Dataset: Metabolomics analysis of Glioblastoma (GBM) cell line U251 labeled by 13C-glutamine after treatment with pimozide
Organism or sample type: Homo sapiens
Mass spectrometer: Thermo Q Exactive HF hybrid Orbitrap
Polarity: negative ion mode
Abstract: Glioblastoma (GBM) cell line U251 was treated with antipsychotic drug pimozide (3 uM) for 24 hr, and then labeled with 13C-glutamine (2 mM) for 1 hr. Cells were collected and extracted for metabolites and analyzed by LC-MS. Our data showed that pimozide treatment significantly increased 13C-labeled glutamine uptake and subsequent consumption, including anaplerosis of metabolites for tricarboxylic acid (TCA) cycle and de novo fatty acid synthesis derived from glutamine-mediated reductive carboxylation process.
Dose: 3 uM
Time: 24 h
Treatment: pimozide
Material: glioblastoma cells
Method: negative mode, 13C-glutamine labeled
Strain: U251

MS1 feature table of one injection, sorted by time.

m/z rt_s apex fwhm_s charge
264.959 372 2.4e5 1 -
188.056 372 2.3e5 4 -
118.014 372 2.2e5 2 -
356.994 372 2.0e5 4 -
354.997 372 2.0e5 3 -
263.963 372 1.9e5 2 -
258.818 373 9.5e5 12 -
171.832 373 4.4e5 6 -
260.815 373 3.0e5 10 -
244.995 373 2.8e5 5 -
173.843 373 4.8e5 10 -
246.937 373 3.9e5 7 -
170.848 373 2.7e5 8 -
232.853 373 2.1e5 9 -
176.837 373 1.3e6 11 -
170.833 373 1.9e5 2 -
175.839 373 5.0e5 10 -
80.975 373 3.8e5 4 -
198.000 373 2.0e5 2 -
177.837 374 1.9e5 3 -
612.148 374 1.9e5 6 -
173.057 375 4.0e5 11 -
239.044 375 3.3e5 6 -
144.030 375 1.8e6 10 1
132.946 375 4.5e5 13 -
126.020 376 6.3e5 10 -
401.134 376 3.2e5 2 -
131.036 376 1.9e5 4 -
235.072 376 2.0e5 3 -
157.077 376 2.4e5 3 -
203.067 376 1.7e6 7 1
616.162 376 9.0e5 15 -
279.135 376 2.8e5 2 -
259.093 376 2.1e5 4 -
358.198 376 2.0e5 2 -
611.145 377 6.5e5 15 -
434.123 377 5.1e5 3 1
255.054 377 2.9e5 3 -
354.151 377 2.5e5 2 -
617.164 378 2.1e5 6 -
621.178 378 3.4e5 14 -
168.078 379 5.2e5 2 -
187.109 380 5.5e5 3 -
364.889 380 2.7e5 7 -
146.082 380 6.6e5 2 -
184.985 380 5.3e5 20 -
196.074 380 1.1e6 2 -
198.071 380 3.9e5 2 -
151.874 381 3.8e5 20 -
302.993 381 2.4e5 2 -
245.077 381 1.6e6 4 -
167.020 381 8.1e5 4 -
166.051 381 6.7e5 2 -
267.016 381 4.7e5 5 -
138.056 381 4.0e5 2 -
70.946 381 3.4e5 7 -
165.034 381 3.2e5 3 -
172.993 381 1.9e5 1 -
201.088 381 1.9e5 1 -
82.972 381 3.2e5 7 -
299.820 381 3.1e5 4 -
179.056 381 2.5e5 5 -
122.061 381 2.0e5 2 -
209.066 381 1.9e5 2 -
156.866 381 4.9e5 20 -
150.023 382 7.1e5 4 -
278.910 382 2.6e5 2 -
337.793 382 2.3e5 4 -
220.065 382 3.6e5 4 -
339.943 382 2.6e5 3 -
276.913 382 2.4e5 2 -
101.024 382 2.4e5 1 -
363.933 382 1.9e5 2 -
414.965 382 2.2e5 3 -
291.904 382 1.9e5 4 -
338.943 382 1.4e6 7 -
340.940 382 6.7e5 3 -
335.796 382 5.1e5 8 -
249.110 382 4.3e5 4 -
297.822 382 3.7e5 5 -
320.977 382 3.6e5 3 -
368.882 382 2.9e5 6 -
292.901 382 2.0e5 2 -
324.914 382 2.0e5 2 -
443.169 382 1.8e5 1 -
333.799 383 4.1e5 6 -
284.956 383 3.9e5 4 -
364.929 383 2.3e5 3 -
287.911 383 4.7e5 5 -
360.141 383 2.7e5 3 -
162.023 383 1.3e6 8 -
362.933 383 7.7e5 4 -
234.920 383 7.3e5 11 -
232.924 383 5.7e5 6 -
378.974 383 4.3e5 8 -
244.996 383 4.3e5 8 -
174.947 383 3.6e5 4 -
344.993 383 3.4e5 4 -
342.997 383 3.0e5 4 -
369.132 383 2.7e5 9 -
242.999 383 2.5e5 6 -
170.833 383 2.5e5 3 -
266.127 383 2.5e5 3 -
380.971 383 2.4e5 6 -
357.132 383 2.1e5 3 -
320.062 383 3.9e5 7 -
431.169 383 2.1e5 7 -
264.959 383 3.2e5 8 -
330.919 383 2.0e5 2 -
304.962 384 1.4e6 8 -
211.930 384 1.4e6 11 -
275.053 384 1.3e6 4 1
290.904 384 1.3e6 10 -
96.969 384 9.3e5 13 -
227.985 384 7.4e5 8 -
225.989 384 5.8e5 9 -
289.907 384 5.2e5 10 -
366.885 384 5.2e5 5 -
270.897 384 5.1e5 12 -
228.980 384 4.7e5 9 -
354.998 384 3.3e5 3 -
320.932 384 2.9e5 7 -
236.916 384 2.0e5 3 -
134.943 384 2.0e5 2 -
128.999 384 2.0e5 3 -
231.135 384 1.8e5 2 -
154.869 384 7.9e5 20 -
300.997 384 6.0e5 6 1
356.994 384 2.0e5 5 -
197.999 384 2.8e5 7 -
196.902 385 2.2e5 8 -
316.081 385 7.8e5 2 1
305.963 385 2.7e5 7 -
213.927 385 2.7e5 11 -
238.039 385 1.9e5 3 -
306.959 385 1.8e5 3 -
121.029 385 2.1e5 5 -
260.062 385 2.5e5 2 -
215.877 385 1.9e5 3 -
228.010 385 1.5e6 7 -
125.873 385 3.3e5 4 -
190.018 385 2.5e5 7 -
132.868 386 1.1e6 24 -
136.863 386 4.2e5 23 -
130.957 386 1.2e6 9 -
364.082 386 4.1e5 4 -
221.842 386 4.0e5 21 -
369.099 386 3.1e5 3 -
305.018 386 2.6e5 3 -
205.840 386 6.8e5 5 -
115.921 386 6.2e5 9 -
231.931 386 2.8e5 2 -
209.834 386 2.2e5 2 -
127.870 386 2.1e5 4 -
132.900 386 1.0e6 13 -
137.892 386 7.4e5 13 -
207.836 386 6.5e5 6 -
213.880 386 4.1e5 17 -
168.991 386 3.4e5 8 -
195.033 386 3.0e5 6 -
187.109 386 2.2e5 2 -
138.890 386 2.0e5 6 -
69.009 386 1.9e5 1 -
157.863 386 7.7e5 20 -
132.923 386 3.9e5 8 -
119.073 386 3.5e5 3 -
114.056 386 1.4e6 4 1
204.033 386 2.8e5 3 -
194.029 386 8.7e5 8 -
132.954 386 5.9e5 8 -
117.019 387 2.6e5 14 -
105.019 387 2.1e5 2 -
230.007 387 5.7e5 7 -
161.045 387 2.3e5 9 -
147.030 387 6.7e5 11 -
158.046 387 4.4e5 7 -
195.905 387 3.5e5 9 -
129.019 387 2.2e5 4 -
161.842 387 1.3e6 12 -
165.019 387 4.8e5 8 -
158.952 387 4.6e5 5 -
176.950 387 4.6e5 11 -
132.030 387 3.9e5 5 -
160.062 387 3.4e5 10 -
214.923 387 2.6e5 10 -
175.953 387 2.2e5 9 -
267.015 387 2.2e5 3 -
99.926 387 2.9e5 11 -
542.246 387 3.0e5 3 -
175.044 388 3.1e5 6 -
174.947 388 3.0e5 3 -
461.178 388 2.5e5 3 2
287.911 388 3.9e5 4 -
302.993 388 2.0e5 4 -
320.932 388 3.2e5 4 -
172.958 388 1.6e6 4 -
364.889 388 2.4e5 3 -
259.130 389 1.0e6 5 -
268.901 389 6.8e5 5 -
232.924 389 5.8e5 4 -
139.985 389 5.1e5 2 -
154.947 389 4.6e5 12 -
128.999 389 2.7e5 4 -
236.929 389 6.2e5 6 -
238.926 389 3.3e5 5 -
262.060 389 2.5e5 2 -
182.989 389 1.2e6 21 -
223.019 390 1.8e5 5 -
139.051 390 2.7e5 2 -
219.045 391 1.6e6 3 1
181.072 391 4.4e5 3 -
305.044 391 2.4e5 3 -
455.097 391 1.9e5 3 -
72.943 391 6.0e5 5 -
70.946 391 8.2e5 5 -
193.073 391 2.9e5 5 -
279.866 391 1.9e5 4 -
379.077 393 4.8e5 1 -
259.004 393 4.1e5 3 -
381.073 393 3.0e5 1 -
142.975 393 6.1e5 3 -
134.943 393 3.5e5 3 -
270.790 393 2.9e5 2 -
122.926 393 2.4e5 3 -
416.658 393 2.3e5 2 -
706.354 394 1.4e6 2 -
634.419 394 1.3e6 2 -
628.427 394 1.3e6 2 -
704.357 394 1.2e6 2 -
562.483 394 7.7e5 2 -
702.360 394 7.0e5 2 -
710.349 394 6.8e5 2 -
264.756 394 6.6e5 2 -
636.416 394 5.8e5 2 -
266.795 394 4.7e5 2 -
780.287 394 4.2e5 2 -
778.290 394 3.5e5 2 -
342.725 394 3.4e5 2 -
712.346 394 2.3e5 2 -
638.413 394 2.2e5 2 -
340.728 394 2.1e5 2 -
776.294 394 2.0e5 2 -
700.362 394 2.0e5 2 -
708.352 394 1.0e6 2 -
552.496 394 1.0e6 2 -
414.618 394 5.2e5 2 -
626.430 394 4.0e5 2 -
344.722 394 2.2e5 2 -
490.549 394 1.9e5 2 -
132.946 394 8.9e5 3 -
237.835 394 5.2e5 3 -
140.976 394 3.6e5 2 -
782.286 394 3.3e5 2 -
239.832 394 2.7e5 3 -
192.863 394 2.5e5 1 -
609.495 394 1.9e5 2 -
488.551 394 8.0e5 2 -
268.792 394 5.8e5 2 -
235.837 394 3.1e5 3 -
89.970 394 2.3e5 2 -
418.656 394 2.0e5 1 -
188.826 394 1.4e6 3 -
114.894 394 1.3e6 3 -
335.050 394 4.8e5 2 -
340.686 394 4.0e5 2 -
263.097 394 3.6e5 2 -
87.973 394 3.4e5 3 -
337.047 394 3.4e5 2 -
784.282 394 2.3e5 2 -
564.481 394 2.1e5 2 -
255.996 395 3.7e5 1 -
329.929 395 3.7e5 2 -
106.959 395 1.8e5 2 -
692.378 395 1.8e5 1 -
466.584 395 1.2e6 1 -
468.582 395 8.0e5 1 -
540.516 395 7.8e5 1 -
253.999 395 7.7e5 2 -
542.514 395 6.6e5 1 -
538.520 395 5.5e5 1 -
327.931 395 3.9e5 2 -
616.448 395 3.7e5 1 -
614.451 395 3.3e5 1 -
544.511 395 3.0e5 1 -
612.452 395 2.7e5 1 -
618.444 395 2.3e5 1 -
688.383 395 2.2e5 0 -
690.380 395 2.2e5 1 -
216.043 395 1.9e5 1 -
390.655 395 1.8e6 1 -
392.652 395 1.6e6 1 -
320.717 395 1.5e6 1 -
464.588 395 1.1e6 1 -
394.649 395 9.0e5 1 -
388.658 395 7.3e5 1 -
462.591 395 4.2e5 1 -
524.543 395 4.1e5 1 -
470.580 395 4.0e5 1 -
396.647 395 3.4e5 1 -
322.714 395 3.3e5 1 -
240.793 395 1.4e6 1 -
244.787 395 1.2e6 1 -
150.031 395 8.6e5 4 -
374.681 395 6.9e5 1 -
376.679 395 6.7e5 1 -
448.614 395 4.9e5 1 -
450.611 395 4.8e5 1 -
246.784 395 4.0e5 1 -
372.684 395 3.7e5 1 -
452.608 395 3.2e5 1 -
526.539 395 2.5e5 1 -
522.546 395 1.9e5 1 -
302.746 395 1.7e6 1 -
298.751 395 1.3e6 1 -
170.855 395 1.1e6 1 -
304.743 395 6.0e5 1 -
129.994 395 5.5e5 1 -
131.991 395 3.5e5 1 -
378.675 395 3.5e5 1 -
434.637 395 3.3e5 1 -
432.640 395 2.9e5 1 -
172.852 395 1.9e5 1 -
311.957 395 1.9e5 1 -
358.707 395 4.9e5 1 -
360.704 395 4.9e5 1 -
362.702 395 2.6e5 1 -
356.710 395 2.1e5 1 -
436.634 395 1.8e5 1 -
286.772 396 1.3e6 1 -
226.816 396 1.3e6 1 -
224.819 396 9.1e5 1 -
228.813 396 6.7e5 1 -
288.769 396 4.5e5 1 -
418.663 396 2.2e5 1 -
416.665 396 2.0e5 1 -
282.777 396 1.2e6 1 -
342.733 396 4.6e5 2 -
344.730 396 3.8e5 1 -
340.736 396 2.8e5 1 -
402.688 396 2.1e5 1 -
346.728 396 2.1e5 1 -
328.756 396 5.8e5 2 -
330.753 396 2.6e5 2 -
270.797 396 1.8e6 2 -
266.803 396 1.6e6 2 -
212.839 396 1.2e6 2 -
272.794 396 5.7e5 2 -
214.836 396 2.8e5 2 -
386.715 396 2.4e5 2 -
384.718 396 2.2e5 2 -
326.759 397 6.4e5 2 -
324.762 397 3.4e5 2 -
156.878 397 2.6e5 3 -
82.972 398 1.2e6 7 -
119.947 398 2.9e5 3 -
164.012 398 1.9e5 3 -
87.972 398 2.0e5 2 -
212.023 399 1.3e6 2 -
158.082 399 4.0e5 6 -
102.020 399 6.5e5 5 -
236.929 399 4.2e5 1 -
121.033 399 2.0e5 3 -
115.921 399 1.8e5 1 -
194.906 399 4.3e5 1 -
100.934 399 3.1e5 2 -
105.019 399 2.7e5 5 -
112.999 399 2.1e5 4 -
238.926 399 2.0e5 1 -
174.954 399 1.1e6 1 -
172.958 399 9.8e5 1 -
182.989 399 6.3e5 2 -
232.924 399 4.5e5 1 -
268.900 399 3.5e5 1 -
137.892 399 3.0e5 1 -
270.897 399 2.9e5 1 -
154.947 399 2.6e5 1 -
213.879 399 1.9e5 1 -
279.866 399 1.8e5 1 -
286.911 399 1.8e6 1 -
288.908 399 1.6e6 1 -
212.927 399 1.6e6 1 -
161.842 399 1.3e6 2 -
209.934 399 1.3e6 1 -
211.930 399 7.4e5 1 -
145.014 399 5.3e5 1 -
144.030 399 5.2e5 5 -
154.869 399 4.8e5 1 -
221.842 399 4.5e5 1 -
146.046 399 3.9e5 4 -
96.969 399 3.7e5 1 -
234.920 399 3.3e5 1 -
184.985 399 2.7e5 1 -
287.911 399 2.6e5 1 -
151.874 399 2.5e5 1 -
366.885 399 2.3e5 1 -
364.889 399 2.1e5 1 -
169.834 399 2.1e5 1 -
302.966 400 5.8e5 1 -
290.904 400 5.2e5 1 -
157.863 400 4.8e5 1 -
